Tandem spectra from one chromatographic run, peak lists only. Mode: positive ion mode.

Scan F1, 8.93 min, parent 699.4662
# peak_mz INTENSITY
99.0808 1
109.1392 1
117.0880 2
157.1116 1
173.0948 1
175.1289 1
313.1895 1
327.1949 1
331.2070 1
332.2205 1
338.1994 1
345.1943 2
363.1977 1
389.2472 3
432.7625 1
447.2768 2
505.3257 1
520.7894 1
563.3651 1
606.7458 1
621.4157 2
638.7658 1
654.7361 1
679.1052 1
679.4449 1
680.4546 1
699.4675 100

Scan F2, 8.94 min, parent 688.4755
# peak_mz INTENSITY
49.9579 12
117.0899 32
118.0911 14
131.0682 12
157.0992 18
175.1298 23
186.1240 24
198.9706 12
233.1699 26
313.1962 15
331.2084 30
389.2459 46
390.2448 21
447.2864 100
448.2935 23
469.2997 12
487.3210 13
503.3126 20
505.3260 69
506.3403 23
561.3485 12
563.3742 30
619.3942 11
621.4086 37
629.4050 24
677.4237 15
679.4490 23
680.4591 18

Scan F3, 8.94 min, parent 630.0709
# peak_mz INTENSITY
99.0812 9
115.0747 5
117.0908 7
133.0809 10
135.1044 5
175.1329 6
177.1103 7
233.1727 6
303.1997 5
349.1807 5
407.1844 7
440.2610 5
448.2952 6
506.3061 5
507.3000 5
562.4144 6
563.3640 5
586.0218 5
593.3836 6
603.3913 6
605.3772 8
627.3716 7
627.7155 10
627.8350 5
628.3821 12
630.0656 100

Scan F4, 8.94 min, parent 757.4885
# peak_mz INTENSITY
117.0896 3
132.0738 3
175.1291 3
181.1156 2
186.1130 2
206.1340 2
215.1205 3
233.1716 3
389.2432 3
447.2393 2
447.2945 2
474.2742 2
505.2885 2
509.0338 2
563.3374 2
621.4089 2
679.4484 2
698.1339 2
702.0906 2
705.7457 2
715.4007 2
721.1440 2
728.4877 5
728.9833 4
729.0045 2
729.5186 2
754.5094 2
757.4888 100

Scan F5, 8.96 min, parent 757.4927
# peak_mz INTENSITY
115.0742 2
117.0537 3
117.0911 3
186.1225 3
206.1306 2
235.1520 3
371.2401 3
389.2508 3
390.2135 2
447.2433 3
447.3043 3
546.6688 2
563.8505 2
565.3429 3
597.8832 2
621.3659 3
622.4023 3
678.4188 2
697.4444 3
698.1154 3
728.4895 5
729.0005 4
729.4976 2
738.4442 4
749.5927 2
753.8222 2
755.5756 2
757.4912 100

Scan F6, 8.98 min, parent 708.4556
# peak_mz INTENSITY
80.9507 11
164.0954 10
166.0852 14
172.1029 9
323.6958 10
343.2203 9
352.7058 9
352.7431 10
367.3136 11
377.1568 11
407.2192 11
433.2752 11
461.3000 13
465.2589 11
469.2973 12
495.2734 11
649.0916 22
667.4051 9
669.0938 14
670.4454 19
670.9525 15
671.4495 19
703.8154 9
705.4584 11
706.0070 10
706.4560 41
706.9523 38
708.4569 100

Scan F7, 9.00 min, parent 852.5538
# peak_mz INTENSITY
115.0738 4
117.0906 3
136.0586 2
155.1089 2
158.1031 2
175.1299 2
233.1717 3
289.1196 3
347.1581 3
403.2354 2
447.2931 3
521.2955 3
563.3683 2
619.3932 3
621.4207 3
622.4149 3
637.3627 4
641.6053 2
695.4206 3
753.4485 3
796.2053 3
808.5373 2
813.5224 2
816.1069 2
824.0417 3
850.0094 2
850.2007 3
852.5508 100

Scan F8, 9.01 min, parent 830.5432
# peak_mz INTENSITY
87.0484 2
103.0372 3
108.0825 6
115.0714 2
117.0910 4
131.0695 3
157.0984 2
157.1231 2
163.0946 2
175.1324 5
274.1870 2
313.1989 2
361.1757 2
419.2258 2
420.2298 2
447.2845 2
477.2704 2
505.3290 3
634.3282 2
665.4066 2
767.4808 2
771.1619 2
786.5027 2
794.5424 2
801.5601 3
802.0341 2
829.0347 3
830.5446 100

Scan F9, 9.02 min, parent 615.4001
# peak_mz INTENSITY
108.0877 8
157.1182 7
159.0453 8
166.9199 7
233.1792 7
328.0400 7
329.2430 77
331.2451 8
349.1792 13
351.2110 7
351.7304 7
375.2315 8
378.2391 7
380.2406 7
390.2455 12
400.7528 8
425.2537 7
439.7843 7
446.2589 7
499.7968 7
505.3291 10
534.3481 7
563.3697 7
567.3430 8
587.3950 8
595.4007 7
612.4232 10
615.3996 100

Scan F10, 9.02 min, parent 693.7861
# peak_mz INTENSITY
108.0836 4
117.0925 5
134.0932 4
144.0755 4
157.1252 4
186.1224 7
233.1730 6
255.1565 5
288.2035 4
319.1768 5
389.2534 6
475.2778 4
479.3072 4
493.3052 4
504.3268 4
505.3425 8
520.3180 4
564.3765 4
579.3649 4
634.0790 7
634.4224 8
639.0832 6
639.4036 4
669.4119 5
673.7678 4
686.9413 4
688.6304 5
693.7842 100

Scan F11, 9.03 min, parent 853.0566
# peak_mz INTENSITY
99.0775 3
108.0877 4
117.0900 10
157.1055 3
175.1334 6
234.1808 3
242.8456 4
313.1990 4
331.2079 3
349.2889 3
371.2314 3
460.8076 3
505.3221 7
561.3643 3
563.3802 4
574.3488 3
609.3928 3
703.4570 3
786.8361 3
817.0430 3
821.5610 3
823.9217 3
824.5394 3
850.4547 4
850.5300 4
850.6576 4
851.5490 3
853.0566 100

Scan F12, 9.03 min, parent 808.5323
# peak_mz INTENSITY
87.0447 2
103.0363 3
117.0911 2
147.0655 2
160.1377 2
175.1319 2
206.1417 2
233.1717 2
320.2093 2
425.3018 2
433.2484 2
434.2447 2
447.2846 4
491.2783 3
505.3316 2
506.3423 2
549.3183 3
563.3636 3
564.3798 2
665.4131 3
679.4591 2
690.9643 2
723.4514 2
773.5347 2
779.5218 2
780.0123 3
780.0710 2
808.5289 100

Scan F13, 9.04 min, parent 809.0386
# peak_mz INTENSITY
99.0770 2
103.0389 3
117.0918 3
118.0943 1
157.1222 1
175.1327 3
186.1273 1
204.1541 1
244.1617 1
313.2044 3
317.1646 2
371.2462 1
389.2497 3
427.1890 1
447.2909 2
491.2883 1
505.3316 2
608.3832 1
664.7554 1
723.4753 1
735.4862 1
774.0190 2
779.5397 3
780.5351 1
793.5424 1
805.7918 1
807.5162 2
809.0381 100

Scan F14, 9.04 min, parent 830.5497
# peak_mz INTENSITY
102.0614 3
108.0844 2
115.0759 3
117.0906 3
157.1038 3
166.1259 2
175.1330 5
233.1776 3
244.1752 2
255.1604 2
256.9787 2
447.2936 4
477.2584 3
503.3401 2
535.3121 2
651.4083 2
680.4802 2
721.9041 2
734.7855 2
751.4438 2
770.4835 2
772.8580 2
774.2735 2
786.5090 2
801.5538 3
828.5680 2
829.0380 2
830.5496 100

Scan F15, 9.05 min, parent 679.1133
# peak_mz INTENSITY
89.0601 4
156.0994 4
158.0702 4
166.0931 4
175.1354 4
177.1124 7
195.1092 5
282.1730 3
376.2015 4
380.2454 4
393.2069 4
433.2605 5
434.2729 4
447.2985 4
449.2762 4
477.3047 3
491.3039 4
513.3125 5
535.3571 3
607.4006 4
624.1078 3
664.9246 4
665.4146 4
676.2109 6
676.4149 4
676.4587 4
677.4521 5
679.1140 100

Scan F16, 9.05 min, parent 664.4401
# peak_mz INTENSITY
89.0582 4
103.0902 5
108.0844 4
117.0922 6
131.0750 4
144.0755 13
157.1259 5
177.1173 4
313.1948 5
359.2820 4
396.2413 5
407.2239 5
432.2660 5
435.2823 5
447.2966 4
469.2809 6
488.7955 4
498.2978 5
499.3141 4
579.4095 4
609.7569 6
617.3795 4
619.7347 4
636.4001 4
661.4284 5
661.7465 8
662.7627 4
664.4358 100

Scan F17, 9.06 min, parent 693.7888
# peak_mz INTENSITY
89.0602 5
97.0669 5
117.0892 8
177.1163 5
184.8918 5
327.1718 5
329.2452 5
359.2368 5
372.2155 5
390.2571 6
393.1710 5
439.7752 5
455.2675 6
526.8677 5
563.3750 6
564.3882 6
610.3707 5
621.3803 6
621.4228 9
634.4319 7
635.0856 5
670.9409 5
679.4498 5
685.3801 7
685.4416 5
690.7531 5
691.6805 5
693.7900 100

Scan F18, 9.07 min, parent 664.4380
# peak_mz INTENSITY
108.0839 8
117.0888 5
157.1016 6
180.1085 4
188.1057 6
195.0929 6
343.2242 4
389.2446 7
440.2479 5
446.7764 5
451.2050 5
505.3313 4
519.8175 5
585.8557 4
661.4152 6
661.7397 5
662.4514 7
662.7443 4
664.4362 100

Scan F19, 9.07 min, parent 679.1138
# peak_mz INTENSITY
89.0580 4
108.0821 3
117.0883 8
122.0608 3
134.0939 4
228.8145 3
261.1280 4
346.6949 3
351.2488 3
373.2335 3
375.2045 3
377.2117 4
389.2448 4
425.2440 3
426.2447 4
447.2960 4
453.8011 4
454.2757 3
525.2798 3
548.2937 3
562.8377 3
595.3521 3
605.3961 4
619.7518 3
629.3917 3
644.7734 3
676.4240 8
679.1096 100

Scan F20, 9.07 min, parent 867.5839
# peak_mz INTENSITY
99.0790 6
101.0974 3
115.0773 3
117.0915 9
133.0852 3
151.0885 3
157.1041 3
186.1218 3
244.1653 3
377.2156 3
389.2495 4
433.2244 3
564.3820 4
580.3033 3
594.4050 4
609.3830 4
621.4274 3
647.4111 3
783.4999 4
790.7821 3
798.9425 3
802.0561 4
837.5650 4
864.2433 4
864.9149 3
865.0726 3
865.5485 3
867.5836 100

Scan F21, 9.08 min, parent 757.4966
# peak_mz INTENSITY
99.0845 5
133.0842 7
144.0807 5
156.0941 5
165.0996 4
323.1847 4
349.1857 9
363.2038 5
381.2486 5
391.2331 4
392.2365 5
447.2636 4
476.2887 5
498.3062 6
520.3190 5
521.3143 4
562.3521 5
563.3661 6
697.4787 5
697.8067 7
698.1335 10
698.7917 7
699.4172 5
703.3448 4
727.7897 4
755.4504 7
755.5051 4
757.4969 100

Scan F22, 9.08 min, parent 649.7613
# peak_mz INTENSITY
103.0335 7
117.0907 7
133.0850 18
164.0947 6
257.1343 7
333.1926 7
347.1577 8
349.1830 7
377.2155 6
393.2206 6
406.2496 6
424.2576 8
432.2752 8
438.2871 8
447.2912 6
476.2723 11
483.3029 8
487.3351 6
519.8333 7
535.3625 7
593.3845 7
610.7426 8
621.4132 6
624.7439 7
646.7358 11
647.0660 10
648.1819 8
649.7573 100

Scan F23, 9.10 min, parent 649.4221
# peak_mz INTENSITY
103.0791 6
133.0857 6
188.1043 6
202.0996 5
233.1718 5
242.8419 6
253.1344 5
319.1742 6
352.2118 7
389.2143 5
389.2466 11
391.2217 6
405.2411 6
417.2202 6
447.3047 6
495.2849 6
505.3338 6
505.8044 6
534.8019 7
553.3096 10
625.3707 7
631.8857 6
635.0679 6
637.4062 7
647.0688 7
647.4027 7
647.4645 7
649.4203 100

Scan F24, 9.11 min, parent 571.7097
# peak_mz INTENSITY
75.9769 18
89.0566 11
115.0752 11
144.0717 11
149.0994 11
159.0750 11
175.1307 11
184.8844 25
242.8574 11
283.2588 12
302.2231 10
311.3015 11
342.7245 14
345.2152 12
365.1655 20
371.2306 13
371.2650 10
381.7336 11
417.7502 11
422.7873 11
453.7767 11
468.3134 17
477.2826 13
497.8243 11
505.3255 14
526.3424 13
543.3247 12
571.7086 100

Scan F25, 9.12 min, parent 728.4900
# peak_mz INTENSITY
99.0794 1
117.0898 1
144.0736 1
157.0991 1
157.1229 1
158.0906 1
175.1319 1
197.1102 1
233.1684 1
331.2076 1
371.2317 1
389.2491 1
447.2855 2
505.3302 1
563.3688 1
564.3784 1
581.3509 1
622.4059 1
668.4387 1
668.7914 1
672.8043 1
673.7721 1
679.4515 1
709.4646 1
726.7643 2
728.4892 100

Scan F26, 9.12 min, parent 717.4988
# peak_mz INTENSITY
99.0801 30
115.0751 46
117.0894 52
158.1025 21
175.1305 55
176.1336 22
186.1228 31
233.1701 31
255.1579 28
313.1943 60
331.2063 41
371.2355 41
389.2481 97
429.2791 24
445.2744 22
447.2891 100
448.2938 27
505.3348 84
506.3289 21
520.3119 21
561.3571 30
563.3679 84
619.3928 37
621.4089 49
622.4233 23
679.4426 31
713.7891 18
714.4517 20

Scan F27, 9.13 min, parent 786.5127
# peak_mz INTENSITY
112.0475 1
117.0890 2
147.0958 2
177.1133 1
186.1199 2
331.2041 2
419.2593 2
429.2688 1
448.4537 2
505.3175 2
506.3494 1
513.3281 1
519.8434 2
563.3710 1
621.3965 1
651.4254 2
651.5632 1
728.5089 1
732.9499 1
742.1650 3
742.4876 1
742.8170 1
750.5020 1
757.5099 2
758.5038 2
759.0187 2
784.1613 2
786.5128 100

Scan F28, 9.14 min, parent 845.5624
# peak_mz INTENSITY
117.0886 4
133.0859 3
135.0910 3
152.0702 3
157.0973 3
157.1180 5
175.1365 5
206.1433 3
215.1476 3
274.8177 3
357.2190 3
389.2446 4
442.8387 3
449.2654 5
477.2775 3
505.3355 3
565.3622 4
593.3326 3
681.4304 3
716.2012 3
740.4741 4
815.5228 3
841.5633 4
841.8849 3
842.5875 6
843.2343 5
843.5043 3
845.5592 100

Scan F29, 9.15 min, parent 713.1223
# peak_mz INTENSITY
89.0588 4
99.0784 3
115.0718 4
117.0897 4
133.0829 5
166.0873 4
175.1289 3
177.1102 4
178.1151 3
184.8817 3
387.2343 3
403.7458 3
404.7290 3
432.2607 3
447.2681 3
491.3114 4
563.3629 3
653.4290 3
653.7524 3
667.4105 5
683.4195 3
697.4242 3
710.1031 6
710.2167 3
710.7627 3
711.1082 3
711.4212 3
713.1208 100

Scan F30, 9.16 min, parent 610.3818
# peak_mz INTENSITY
117.0902 16
121.0787 7
133.0810 10
137.1054 8
143.0816 6
151.0818 14
184.8854 8
313.1987 8
332.2038 9
347.2043 9
381.2084 7
388.2394 11
389.2451 16
394.2318 6
403.2477 10
405.2451 8
419.2506 8
429.2691 12
432.7821 9
433.2661 9
447.2788 10
468.2892 10
497.3001 8
498.3070 8
541.3329 7
566.3162 8
608.3616 9
610.3824 100

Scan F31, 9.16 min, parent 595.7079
# peak_mz INTENSITY
97.0630 6
115.0782 5
117.0882 7
158.9598 5
184.8816 8
221.1296 5
305.1526 6
387.2295 8
388.2216 6
405.2072 7
505.3282 7
535.3413 7
564.3564 5
571.3723 7
576.3535 5
593.3828 5
593.6607 5
595.7081 100

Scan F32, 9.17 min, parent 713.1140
# peak_mz INTENSITY
117.0881 6
133.0820 3
144.0750 6
175.1283 3
177.1082 4
195.1032 4
255.1493 3
349.1716 3
389.2473 3
417.2664 3
424.2556 3
446.7680 3
447.7728 3
455.2401 3
461.2746 3
461.7804 3
520.3207 3
549.3260 4
549.8247 4
653.7434 3
654.7478 3
658.0754 3
658.4213 3
658.7260 3
680.4309 3
683.4485 3
711.4072 6
713.1138 100

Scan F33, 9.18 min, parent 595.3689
# peak_mz INTENSITY
87.0446 7
97.0679 7
117.0892 9
157.0822 11
175.1286 9
180.1114 7
184.8841 9
312.3171 8
319.1712 7
371.2339 7
380.7166 7
388.2294 9
389.2439 10
391.2193 7
395.2430 7
417.2329 9
419.2545 8
447.2792 16
453.2781 7
487.3031 8
503.3169 8
505.3213 7
506.3235 7
521.2740 8
549.3354 9
592.6543 9
593.6559 7
595.3691 100

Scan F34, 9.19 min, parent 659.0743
# peak_mz INTENSITY
115.0707 8
123.0653 7
123.1206 6
147.0629 9
197.1160 10
222.1870 6
233.1717 9
244.1460 6
331.2023 7
352.2072 7
354.0676 7
361.1766 7
403.2237 8
431.2573 8
432.2528 10
475.2830 7
481.8612 6
507.2910 8
533.3418 7
563.3497 6
607.3705 6
620.3724 7
634.7555 9
634.8937 6
635.3889 9
639.7680 10
640.4138 7
659.0719 100

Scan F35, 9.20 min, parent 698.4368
# peak_mz INTENSITY
89.0551 2
133.0802 3
157.1175 2
177.1050 3
195.0830 3
333.1721 3
372.2333 3
389.2070 2
389.2382 2
410.2477 2
418.7359 3
432.2510 2
433.2505 3
439.7554 3
475.7910 3
476.2868 3
497.7970 2
527.3031 2
551.3237 3
565.3465 3
581.3394 2
585.8410 2
651.3994 4
655.3976 2
695.4232 3
696.0777 3
696.4416 2
698.4349 100

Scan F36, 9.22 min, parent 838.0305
# peak_mz INTENSITY
99.0773 3
175.1322 2
186.1160 2
223.1116 2
294.9250 2
313.1804 2
351.2104 3
371.2310 2
375.1917 2
376.1877 2
389.2400 3
447.2754 2
549.3041 2
612.8961 2
621.4333 2
784.0126 2
790.8230 3
791.1506 2
791.5015 3
791.8401 2
795.5307 2
802.0181 3
808.5338 3
809.0344 2
809.5386 2
835.5938 2
836.4935 2
838.0311 100

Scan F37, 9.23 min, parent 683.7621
# peak_mz INTENSITY
133.0797 3
157.1132 4
177.1089 3
191.1217 3
233.1713 4
303.1599 4
347.1938 3
349.1767 4
381.2195 3
391.2246 4
393.1988 3
405.2266 3
419.2499 3
440.2296 4
446.2814 3
447.2859 3
477.2770 3
504.3215 3
562.8392 5
629.0536 3
629.4000 3
655.3838 3
664.7480 3
679.9125 3
680.7350 4
681.0716 6
681.4061 4
683.7606 100

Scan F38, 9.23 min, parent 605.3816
# peak_mz INTENSITY
108.0807 3
115.0703 5
157.0966 3
157.1206 4
175.1273 5
232.0723 3
305.1508 3
313.1886 4
345.7011 3
373.7461 3
389.2366 5
390.2404 4
403.2387 3
409.2592 4
447.2812 5
455.6634 4
457.2603 3
479.2691 3
505.3106 4
548.3198 3
563.3575 5
601.8961 3
603.3724 4
605.3797 100

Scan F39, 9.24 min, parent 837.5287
# peak_mz INTENSITY
50.9597 2
117.0872 3
175.1262 2
179.0943 2
244.1689 2
255.1428 2
277.1436 2
331.2034 5
331.2341 2
371.2196 2
375.1943 2
389.2441 3
433.2323 3
467.7902 2
545.8676 2
549.3578 2
563.3544 3
749.4303 2
790.8141 2
791.4796 4
791.8376 3
808.5273 3
815.5275 3
834.4917 2
835.3226 2
835.4991 2
835.5467 2
837.5300 100

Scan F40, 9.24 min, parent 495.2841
# peak_mz INTENSITY
136.0558 5
142.0542 4
144.1708 5
158.9548 8
160.9067 4
169.9080 4
184.8844 12
200.9349 4
203.1105 4
216.0158 5
226.9436 4
241.1352 4
244.0705 5
254.0972 4
278.8937 4
289.1348 5
308.0669 5
309.2823 4
313.7840 4
315.8651 5
321.2617 4
334.0970 5
344.8171 5
351.2440 4
363.1915 4
398.7826 4
492.3540 4
495.2840 100

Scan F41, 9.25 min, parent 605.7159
# peak_mz INTENSITY
89.0557 4
99.0814 8
103.0363 5
115.0715 5
117.0858 13
175.1310 4
177.1046 5
319.1708 7
329.1768 5
331.1954 5
368.1938 4
372.2521 5
373.1847 6
389.2383 10
409.2490 4
431.2469 4
435.2510 9
446.2785 4
449.4885 4
473.2877 4
491.2592 5
505.3175 4
507.3195 4
577.3333 5
603.3994 4
605.7141 100

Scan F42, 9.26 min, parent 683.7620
# peak_mz INTENSITY
89.0569 2
99.0768 2
115.0717 2
133.0814 2
157.1161 2
175.1244 3
176.1282 2
177.1117 2
197.1109 2
233.1709 2
255.1500 2
286.1675 2
359.1878 2
425.2449 2
447.2757 4
460.2831 2
477.2905 2
527.7821 3
539.2822 2
542.0234 2
592.3467 2
619.3787 3
628.7335 2
628.7501 3
629.0667 3
680.7187 2
681.0668 2
683.7603 100

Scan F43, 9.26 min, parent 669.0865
# peak_mz INTENSITY
175.1252 4
313.1885 3
359.1751 3
363.1860 3
383.2440 2
396.2244 3
405.2389 2
421.2235 2
446.2803 2
447.3248 2
476.2660 2
476.7625 2
477.2719 2
507.3101 2
509.2873 3
549.3000 4
563.3496 3
579.3522 2
593.3537 3
604.6409 2
605.3751 3
621.3920 2
649.2371 2
666.3994 4
666.7291 3
667.3817 5
667.5486 2
669.0859 100

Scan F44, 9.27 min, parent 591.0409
# peak_mz INTENSITY
97.0654 9
157.1188 6
175.1245 8
184.8853 6
185.8922 5
233.1698 5
261.1194 7
347.1945 5
381.2206 7
389.2371 8
435.2417 5
439.2636 6
447.2848 9
491.2689 5
505.3225 8
507.2948 6
526.3458 6
554.8499 5
570.6893 6
583.9191 5
588.1010 16
588.3505 7
588.6095 5
588.8300 5
589.3599 8
591.0401 100

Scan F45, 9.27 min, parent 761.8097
# peak_mz INTENSITY
103.0744 3
108.0817 4
117.0861 7
175.1315 4
177.1074 4
188.0940 4
346.1847 4
374.1822 3
408.2179 3
447.7612 5
535.3303 3
669.4081 3
713.8200 3
714.7627 4
715.4243 3
728.4768 5
728.9727 4
753.4894 3
757.4985 7
757.9948 88
758.1338 3
758.4991 69
758.9966 43
759.1312 4
759.3660 3
759.4958 17
759.9919 3
761.8084 100

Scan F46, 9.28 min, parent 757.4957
# peak_mz INTENSITY
108.0828 1
115.0714 1
117.0869 3
176.1332 1
177.1084 1
186.1198 1
215.1356 1
313.1893 1
331.1942 1
349.1667 1
389.2380 2
390.2166 1
418.2320 1
419.7375 1
429.2711 1
447.2746 2
483.2691 1
505.3231 2
563.3528 2
564.3547 1
621.3962 1
679.4302 1
698.7580 1
737.4865 1
738.4863 1
755.4380 1
757.4960 100

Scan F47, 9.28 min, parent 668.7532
# peak_mz INTENSITY
99.0751 3
117.0863 3
331.2038 2
361.1855 2
380.2323 2
433.2285 4
437.2197 3
445.2571 2
447.2413 3
447.2726 3
495.2637 3
505.3112 3
525.3634 2
526.3025 3
534.2961 3
621.3846 3
665.4225 4
666.0700 6
666.3964 3
666.4363 5
666.7426 2
668.7549 100

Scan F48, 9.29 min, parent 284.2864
# peak_mz INTENSITY
94.0748 16
97.0989 11
98.0926 17
107.0787 11
111.0752 7
126.1270 9
137.0873 10
142.1538 10
146.9915 8
148.9308 12
160.0455 8
186.1473 9
186.8532 9
189.1263 10
213.1418 9
214.1151 6
222.1122 11
222.9010 11
240.2656 9
241.1476 8
241.2650 12
242.1613 11
242.2448 7
244.1265 8
253.2646 7
266.2736 16
267.2816 10
284.2857 100

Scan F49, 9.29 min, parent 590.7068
# peak_mz INTENSITY
103.0363 7
117.0834 4
184.8765 4
205.1300 4
313.1902 7
319.1630 5
320.8486 4
371.2280 7
380.7603 5
387.2165 4
389.2391 8
391.2220 4
410.2453 5
416.2423 4
427.1662 5
439.2663 4
447.2768 7
453.2607 6
476.3119 5
477.2538 4
489.3241 6
491.2653 4
505.3112 9
506.3236 5
565.3323 4
567.3517 4
590.7067 100

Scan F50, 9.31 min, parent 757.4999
# peak_mz INTENSITY
117.0877 1
133.0805 1
157.1167 1
175.1302 1
186.1212 1
215.1380 1
233.1688 2
313.1920 1
387.2189 1
389.2416 2
390.2421 1
447.2834 2
448.2786 1
505.3203 1
563.3633 1
621.4027 2
622.3870 1
622.4216 1
679.4463 1
680.4468 1
686.4117 1
702.1263 1
732.1394 1
732.7979 1
737.4766 1
753.7722 1
755.4411 1
757.5005 100

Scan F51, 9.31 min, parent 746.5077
# peak_mz INTENSITY
117.0882 90
175.1302 31
186.1162 65
197.1090 24
233.1706 41
313.1920 35
331.1987 70
371.2314 28
389.2401 96
390.2458 47
445.2608 25
447.2816 100
448.2872 26
487.3102 24
503.3058 31
505.3210 81
506.3256 48
561.3540 24
563.3629 59
564.3651 31
565.3534 25
619.3842 26
621.4024 43
622.4019 37
677.4167 24
679.4450 76
680.4457 46
737.4860 42

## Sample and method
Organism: Mus musculus
MS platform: maXis
Run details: material: feces; method: C18 reverse phase, positive ESI LC-MS/MS; treatment stage: Post-treatment; time: day after treatment: d16; treatment: 2FL in drinking water
MassIVE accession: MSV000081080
